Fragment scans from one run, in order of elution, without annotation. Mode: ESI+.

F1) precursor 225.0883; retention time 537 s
209.003 <0.024>
208.104 <0.034>
207.181 <1.000>
197.115 <0.353>
189.105 <0.169>
183.134 <0.035>
182.061 <0.032>
179.078 <0.125>
169.189 <0.048>
166.205 <0.028>
161.143 <0.020>
153.138 <0.031>
143.007 <0.021>
141.120 <0.038>
137.125 <0.048>
133.085 <0.050>
123.147 <0.043>
111.102 <0.037>
109.142 <0.044>
105.098 <0.266>
83.107 <0.026>

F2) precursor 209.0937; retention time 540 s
191.062 <1.000>
181.082 <0.063>
167.020 <0.112>
165.137 <0.033>
163.164 <0.076>
153.023 <0.079>
151.932 <0.023>
151.008 <0.068>
149.089 <0.095>
139.134 <0.037>
135.017 <0.047>
133.129 <0.075>
131.065 <0.113>
126.165 <0.039>
110.107 <0.021>
109.090 <0.025>
107.095 <0.027>
99.098 <0.022>

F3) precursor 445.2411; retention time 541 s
436.816 <0.265>
429.161 <1.000>
428.490 <0.114>
427.191 <0.625>
413.173 <0.032>
410.475 <0.032>
409.376 <0.049>
406.895 <0.041>
402.133 <0.075>
400.743 <0.246>
387.131 <0.129>
384.910 <0.039>
384.205 <0.069>
382.054 <0.067>
381.302 <0.108>
363.024 <0.100>
355.337 <0.034>
351.139 <0.057>
341.087 <0.050>
325.287 <0.026>
313.122 <0.029>
309.269 <0.056>
307.283 <0.040>
301.201 <0.037>
298.294 <0.036>
286.192 <0.024>
282.230 <0.033>
273.129 <0.034>
271.293 <0.039>
257.075 <0.031>
251.129 <0.078>
213.064 <0.029>
206.034 <0.043>
201.165 <0.042>
197.116 <0.026>
195.104 <0.034>

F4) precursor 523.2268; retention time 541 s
505.103 <0.091>
467.707 <0.063>
412.040 <0.139>
303.054 <0.075>
250.271 <0.067>
108.043 <1.000>
94.033 <0.069>

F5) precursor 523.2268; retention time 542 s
514.765 <0.036>
508.108 <0.020>
506.860 <0.028>
505.997 <0.168>
505.142 <1.000>
495.574 <0.039>
493.214 <0.020>
491.118 <0.041>
488.527 <0.032>
478.921 <0.092>
474.448 <0.022>
466.331 <0.049>
465.251 <0.129>
463.204 <0.142>
460.404 <0.038>
457.529 <0.036>
444.261 <0.022>
439.143 <0.055>
438.244 <0.085>
425.119 <0.049>
423.268 <0.105>
419.282 <0.023>
393.783 <0.042>
383.234 <0.028>
382.337 <0.027>
325.068 <0.030>
317.253 <0.028>
315.310 <0.023>
311.101 <0.023>
308.333 <0.023>
247.212 <0.030>
245.130 <0.025>
239.156 <0.032>
156.094 <0.021>
134.022 <0.022>

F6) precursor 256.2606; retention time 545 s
239.176 <1.000>
238.152 <0.534>
221.109 <0.532>
215.020 <0.037>
214.058 <0.053>
211.179 <0.031>
203.222 <0.127>
197.094 <0.080>
196.030 <0.094>
186.133 <0.024>
169.082 <0.036>
164.171 <0.023>
159.043 <0.093>
157.151 <0.034>
151.049 <0.041>
142.117 <0.024>
138.134 <0.043>
137.125 <0.021>
135.014 <0.024>
125.116 <0.069>
123.059 <0.061>

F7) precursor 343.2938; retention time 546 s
325.167 <0.076>
299.042 <0.025>
243.125 <0.034>
240.213 <1.000>
231.198 <0.037>
229.190 <0.036>
223.071 <0.324>
221.052 <0.062>
105.000 <0.107>

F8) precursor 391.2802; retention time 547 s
335.040 <0.266>
167.032 <0.112>
161.035 <0.038>
149.021 <1.000>

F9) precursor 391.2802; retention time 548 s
374.102 <0.025>
373.144 <0.101>
335.129 <0.034>
279.093 <1.000>
261.064 <0.231>
166.937 <0.171>
148.931 <0.786>
113.104 <0.256>

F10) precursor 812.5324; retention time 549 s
795.536 <0.022>
794.733 <0.036>
776.489 <0.024>
749.313 <0.027>
726.464 <0.039>
725.542 <0.854>
714.612 <0.440>
645.681 <0.040>
627.585 <1.000>
606.652 <0.037>
605.605 <0.951>
530.386 <0.041>
528.316 <0.061>
454.248 <0.024>
369.227 <0.021>
208.888 <0.040>
207.962 <0.908>

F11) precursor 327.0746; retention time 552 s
309.753 <0.076>
309.042 <0.281>
299.189 <0.061>
285.280 <0.042>
283.061 <0.039>
281.103 <0.025>
269.219 <0.036>
268.275 <0.028>
267.078 <0.135>
253.158 <0.067>
250.909 <1.000>
241.925 <0.023>
239.196 <0.033>
226.101 <0.031>
223.070 <0.384>
217.156 <0.027>
209.266 <0.031>
207.137 <0.193>
206.195 <0.061>
205.066 <0.274>
192.047 <0.025>
183.029 <0.041>
177.079 <0.057>
174.983 <0.104>
133.129 <0.026>
121.096 <0.025>
105.074 <0.435>

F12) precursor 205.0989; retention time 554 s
203.122 <0.101>
202.118 <0.056>
187.935 <0.223>
187.110 <1.000>
177.043 <0.065>
163.929 <0.241>
162.984 <0.130>
160.930 <0.073>
159.204 <0.252>
149.062 <0.436>
148.029 <0.047>
145.106 <0.216>
115.036 <0.028>
92.994 <0.074>

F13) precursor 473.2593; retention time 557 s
464.963 <0.077>
464.299 <0.156>
456.268 <0.590>
455.299 <1.000>
452.158 <0.083>
443.167 <0.137>
441.226 <0.105>
438.272 <0.127>
437.283 <0.312>
432.315 <0.097>
430.042 <0.052>
429.312 <0.192>
427.360 <0.080>
419.273 <0.064>
415.324 <0.267>
414.395 <0.111>
412.875 <0.287>
395.285 <0.049>
391.234 <0.057>
389.025 <0.131>
387.900 <0.067>
387.148 <0.059>
385.279 <0.173>
378.103 <0.093>
357.099 <0.056>
354.920 <0.075>
348.993 <0.081>
343.077 <0.118>
333.193 <0.068>
329.242 <0.081>
313.051 <0.116>
307.169 <0.130>
301.197 <0.062>
237.211 <0.082>
219.221 <0.067>
207.240 <0.049>

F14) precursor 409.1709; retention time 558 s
400.411 <0.051>
392.120 <0.781>
391.136 <1.000>
377.146 <0.238>
373.263 <0.157>
368.951 <0.071>
366.933 <0.136>
365.209 <0.045>
364.301 <0.144>
363.342 <0.046>
352.971 <0.079>
351.272 <0.417>
350.289 <0.040>
349.168 <0.350>
346.938 <0.080>
346.010 <0.146>
335.287 <0.061>
331.267 <0.116>
327.015 <0.045>
321.192 <0.124>
310.910 <0.134>
296.703 <0.131>
294.272 <0.042>
287.953 <0.045>
287.247 <0.048>
263.070 <0.047>
260.898 <0.042>
233.039 <0.069>
212.912 <0.098>
191.057 <0.045>
183.017 <0.067>
176.993 <0.060>
157.029 <0.047>
156.117 <0.047>
137.167 <0.094>
124.868 <0.050>

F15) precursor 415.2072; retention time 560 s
398.278 <0.117>
397.203 <0.339>
387.861 <0.038>
387.004 <0.024>
383.336 <0.062>
372.758 <0.035>
371.070 <0.022>
355.037 <0.039>
354.176 <0.125>
353.163 <0.025>
352.224 <0.022>
341.306 <0.024>
327.179 <0.023>
325.110 <0.027>
299.220 <0.079>
295.185 <0.354>
293.104 <0.025>
279.164 <0.103>
277.170 <0.074>
271.318 <0.030>
247.182 <0.054>
133.031 <0.049>
126.987 <0.039>
119.060 <1.000>

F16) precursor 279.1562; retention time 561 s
262.141 <0.089>
261.118 <0.562>
251.080 <0.047>
247.174 <0.027>
243.178 <0.038>
237.913 <0.030>
237.158 <0.107>
235.242 <0.038>
233.228 <0.087>
225.197 <0.033>
223.059 <0.097>
221.242 <0.077>
219.192 <0.032>
209.122 <0.027>
205.025 <1.000>
203.260 <0.052>
201.063 <0.054>
192.097 <0.022>
191.196 <0.023>
179.221 <0.038>
177.183 <0.046>
175.118 <0.033>
169.101 <0.033>
167.030 <0.144>
163.028 <0.021>
153.054 <0.022>
151.127 <0.038>
148.991 <0.264>
125.157 <0.027>

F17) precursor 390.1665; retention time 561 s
335.040 <1.000>
334.134 <0.325>
333.131 <0.093>
230.038 <0.041>
205.099 <0.083>
188.918 <0.041>
161.034 <0.182>
157.967 <0.045>
149.034 <0.047>
105.032 <0.070>
95.006 <0.063>

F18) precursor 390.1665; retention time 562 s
381.290 <0.022>
373.062 <0.438>
372.140 <1.000>
334.229 <0.064>
330.108 <0.032>
329.249 <0.063>
325.159 <0.148>

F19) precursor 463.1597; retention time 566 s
463.158 <0.364>
407.097 <1.000>
351.035 <0.217>
275.004 <0.234>
179.044 <0.070>
147.115 <0.027>

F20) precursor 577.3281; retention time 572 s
560.292 <0.066>
559.458 <0.029>
519.236 <0.059>
416.286 <0.195>
415.310 <1.000>
185.000 <0.050>

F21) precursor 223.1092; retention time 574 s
206.889 <0.192>
206.172 <0.047>
205.080 <1.000>
195.201 <0.155>
194.116 <0.020>
187.154 <0.123>
182.223 <0.030>
181.149 <0.050>
179.125 <0.025>
177.150 <0.743>
167.110 <0.054>
165.160 <0.068>
163.082 <0.029>
161.145 <0.021>
159.185 <0.026>
153.931 <0.029>
153.028 <0.029>
149.186 <0.081>
147.088 <0.061>
145.040 <0.215>
139.021 <0.034>
123.108 <0.032>
121.022 <0.038>
109.129 <0.029>
107.112 <0.026>
105.121 <0.025>

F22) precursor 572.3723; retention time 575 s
564.495 <0.031>
563.362 <0.051>
556.280 <0.028>
555.380 <1.000>
554.251 <0.257>
553.368 <0.031>
542.455 <0.028>
541.189 <0.043>
537.518 <0.119>
532.214 <0.075>
531.096 <0.091>
530.419 <0.060>
528.705 <0.091>
527.746 <0.124>
525.326 <0.034>
514.368 <0.075>
513.282 <0.049>
512.126 <0.112>
511.296 <0.050>
509.910 <0.023>
509.293 <0.070>
487.928 <0.088>
477.789 <0.055>
441.200 <0.036>
437.211 <0.051>
423.848 <0.045>
393.057 <0.054>
385.250 <0.047>
383.170 <0.412>
375.037 <0.031>
369.247 <0.029>
357.326 <0.037>
355.205 <0.036>
309.303 <0.035>
285.099 <0.027>
195.019 <0.026>

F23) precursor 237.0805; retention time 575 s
227.923 <0.024>
209.093 <0.031>
195.033 <1.000>
191.083 <0.033>
152.987 <0.028>
134.977 <0.112>
116.967 <0.828>
105.032 <0.021>

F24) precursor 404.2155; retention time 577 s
395.851 <0.158>
387.335 <1.000>
386.152 <0.893>
376.700 <0.186>
374.269 <0.133>
372.203 <0.058>
369.403 <0.193>
368.455 <0.051>
362.131 <0.128>
360.153 <0.042>
359.149 <0.265>
357.282 <0.107>
351.235 <0.055>
348.218 <0.079>
347.369 <0.056>
345.887 <0.037>
344.127 <0.047>
342.238 <0.040>
341.168 <0.156>
328.246 <0.037>
318.996 <0.232>
316.206 <0.069>
297.256 <0.106>
283.016 <0.051>
272.171 <0.062>
267.177 <0.081>
266.218 <0.038>
256.177 <0.052>
241.179 <0.058>
239.182 <0.044>
237.147 <0.038>
235.071 <0.059>
227.170 <0.043>
207.036 <0.059>
198.003 <0.056>
185.048 <0.046>

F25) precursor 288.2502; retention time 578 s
288.250 <0.279>
270.240 <0.041>
227.198 <0.363>
178.069 <0.116>
177.066 <0.039>
106.085 <1.000>

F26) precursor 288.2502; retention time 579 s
271.226 <0.146>
270.201 <0.309>
253.219 <0.024>
227.213 <0.488>
226.222 <0.025>
178.080 <0.051>
106.097 <1.000>
88.025 <0.112>

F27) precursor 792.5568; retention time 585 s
777.797 <0.028>
775.438 <0.101>
774.307 <0.077>
748.095 <0.021>
736.912 <0.023>
733.641 <0.023>
727.620 <0.064>
720.869 <0.083>
707.145 <0.033>
705.625 <0.124>
653.371 <0.031>
608.462 <0.030>
607.638 <1.000>
606.661 <0.097>
605.680 <0.151>
577.978 <0.035>
559.540 <0.020>
530.181 <0.041>
319.259 <0.032>

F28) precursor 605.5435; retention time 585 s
605.541 <0.114>
591.575 <0.021>
373.126 <0.027>
338.267 <0.025>
282.120 <0.026>
265.250 <0.106>
247.239 <0.096>
241.829 <0.023>
240.844 <0.024>
163.146 <0.083>
153.126 <0.055>
151.146 <0.082>
149.131 <0.142>
137.131 <0.094>
135.115 <0.380>
128.959 <0.026>
123.115 <0.293>
121.100 <0.459>
111.116 <0.199>
109.100 <0.657>
107.084 <0.152>
97.100 <0.425>
95.085 <1.000>
93.069 <0.187>
93.035 <0.022>

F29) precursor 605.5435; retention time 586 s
605.546 <1.000>
597.053 <0.048>
588.298 <0.306>
587.270 <0.238>
570.282 <0.036>
569.436 <0.083>
564.389 <0.048>
562.022 <0.088>
561.277 <0.041>
549.300 <0.036>
547.420 <0.148>
546.543 <0.135>
545.386 <0.062>
544.551 <0.034>
541.932 <0.058>
531.449 <0.055>
519.183 <0.047>
518.255 <0.034>
509.422 <0.075>
507.483 <0.078>
501.275 <0.047>
500.461 <0.037>
485.349 <0.049>
484.473 <0.067>
471.385 <0.033>
444.869 <0.032>
428.153 <0.032>
420.514 <0.032>
399.098 <0.044>
357.072 <0.037>
321.276 <0.124>
267.303 <0.117>
265.222 <0.257>
249.200 <0.044>
189.124 <0.047>
163.050 <0.043>

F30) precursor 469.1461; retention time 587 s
451.985 <0.275>
451.280 <0.878>
450.323 <1.000>
433.251 <0.132>
432.430 <0.074>
428.057 <0.097>
425.213 <0.056>
423.786 <0.273>
412.208 <0.066>
411.238 <0.111>
410.290 <0.082>
409.163 <0.844>
406.043 <0.137>
395.210 <0.087>
391.377 <0.132>
387.050 <0.097>
386.390 <0.071>
383.998 <0.169>
377.938 <0.049>
370.976 <0.078>
367.235 <0.161>
355.327 <0.141>
348.984 <0.066>
348.193 <0.062>
339.005 <0.099>
329.175 <0.085>
311.154 <0.050>
291.362 <0.058>
262.164 <0.058>
239.117 <0.058>
233.073 <0.058>
184.079 <0.118>
179.931 <0.065>
174.117 <0.061>
135.964 <0.046>
104.117 <0.090>

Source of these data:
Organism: Homo sapiens
Mass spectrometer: LTQ Orbitrap Velos
Time: 24 h
Extract: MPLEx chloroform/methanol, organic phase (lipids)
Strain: Calu-3
Treatment: mock infection
Material: cultured lung cells, lipid extract
Method: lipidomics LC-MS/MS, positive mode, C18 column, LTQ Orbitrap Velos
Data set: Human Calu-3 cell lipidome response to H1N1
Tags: omics, lipidomics, H7N9
Accession: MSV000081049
